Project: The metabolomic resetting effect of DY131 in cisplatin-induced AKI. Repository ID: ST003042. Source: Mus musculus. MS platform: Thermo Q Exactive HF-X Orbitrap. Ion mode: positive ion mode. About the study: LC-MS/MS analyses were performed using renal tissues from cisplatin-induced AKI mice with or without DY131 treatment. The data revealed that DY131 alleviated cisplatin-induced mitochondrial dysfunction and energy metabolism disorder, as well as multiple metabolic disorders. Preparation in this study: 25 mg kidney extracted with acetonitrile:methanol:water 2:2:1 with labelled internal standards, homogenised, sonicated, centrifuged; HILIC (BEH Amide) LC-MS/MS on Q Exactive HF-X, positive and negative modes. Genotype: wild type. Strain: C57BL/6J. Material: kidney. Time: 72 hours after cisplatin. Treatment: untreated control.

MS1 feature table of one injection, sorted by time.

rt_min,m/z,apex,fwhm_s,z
0.93,206.0,4.1e4,7,-
0.94,330.3,2.3e5,3,-
0.94,157.1,8.7e4,4,-
0.94,600.5,7.6e4,10,-
0.94,143.1,6.7e4,9,-
0.96,208.2,3.4e5,10,-
0.96,89.1,2.5e5,11,-
0.99,74.1,3.2e5,39,-
1.00,79.0,2.8e5,4,-
1.02,864.6,3.0e5,13,-
1.03,770.6,3.5e5,14,-
1.03,599.5,2.3e5,10,-
1.05,860.6,2.2e5,12,-
1.08,80.9,8.8e4,5,-
1.09,171.1,2.0e5,40,-
1.09,100.1,2.0e5,6,-
1.09,706.5,1.8e5,8,-
1.09,156.1,1.0e5,4,-
1.11,878.6,1.5e5,9,-
1.11,191.1,1.3e5,4,-
1.11,208.2,1.2e5,4,-
1.14,104.1,3.1e5,4,-
1.14,777.6,2.3e5,14,-
1.14,199.1,6.2e4,7,-
1.15,144.1,2.1e5,7,-
1.15,115.1,1.9e5,8,-
1.15,85.1,1.4e5,26,-
1.17,770.6,2.5e5,7,-
1.17,155.1,1.0e5,15,-
1.18,194.1,8.8e4,9,-
1.18,859.6,8.0e4,5,-
1.18,82.0,7.7e4,16,-
1.18,138.1,7.5e4,14,-
1.21,88.1,2.2e5,6,-
1.21,628.5,9.1e4,8,-
1.23,140.1,2.2e5,9,-
1.23,756.6,2.1e5,5,-
1.23,232.1,1.2e5,19,-
1.23,137.0,8.6e4,11,-
1.23,185.1,4.9e4,6,-
1.24,127.1,1.1e5,13,-
1.26,94.1,9.5e4,16,-
1.27,274.2,1.5e5,7,-
1.29,191.1,9.1e4,6,-
1.30,93.2,5.3e4,6,-
1.32,194.2,7.6e4,9,-
1.32,96.0,6.8e4,7,-
1.32,288.3,6.5e4,8,-
1.33,304.3,1.5e5,9,-
1.33,84.1,1.3e5,6,-
1.33,716.5,7.6e4,11,-
1.33,98.1,6.6e4,6,-
1.35,129.1,2.1e5,12,-
1.35,838.6,1.9e5,9,-
1.35,90.1,1.2e5,24,-
1.36,95.1,1.3e5,46,-
1.36,237.2,6.4e4,8,-
1.38,140.1,2.6e5,14,-
1.38,860.6,1.4e5,16,-
1.38,224.1,8.1e4,10,-
1.39,751.5,2.1e5,20,-
1.41,177.1,3.4e5,8,-
1.41,137.1,8.9e4,25,-
1.42,726.5,1.5e5,27,-
1.42,199.1,6.0e4,17,-
1.46,74.1,2.6e5,5,-
1.46,168.1,1.8e5,14,-
1.47,747.6,1.2e5,12,-
1.47,857.6,1.1e5,15,-
1.50,84.1,2.0e5,7,-
1.52,752.6,3.3e5,28,-
1.53,74.1,2.6e5,10,-
1.53,90.1,1.8e5,34,-
1.53,191.1,1.7e5,5,-
1.53,260.2,1.2e5,5,-
1.53,96.0,7.2e4,19,-
1.55,779.6,2.7e5,27,-
1.56,94.1,7.7e4,8,-
1.59,155.1,6.5e4,19,-
1.61,83.1,3.3e5,53,-
1.61,84.1,2.4e5,7,-
1.61,359.1,8.4e4,8,-
1.62,99.1,2.7e5,36,-
1.62,143.1,6.6e4,9,-
1.64,126.1,3.5e5,100,-
1.64,181.1,2.6e5,10,-
1.64,162.1,1.5e5,7,-
1.64,201.1,8.9e4,15,-
1.65,140.1,3.2e5,11,-
1.65,151.1,7.9e4,8,-
1.67,81.0,1.4e5,13,-
1.67,139.1,4.9e4,5,-
1.70,116.1,1.1e5,10,-
1.70,219.2,7.0e4,4,-
1.73,257.3,8.6e4,9,-
1.73,296.1,7.6e4,6,-
1.74,150.1,1.3e5,9,-
1.74,244.1,7.3e4,7,-
1.74,626.5,6.9e4,6,-
1.76,256.3,2.7e5,17,-
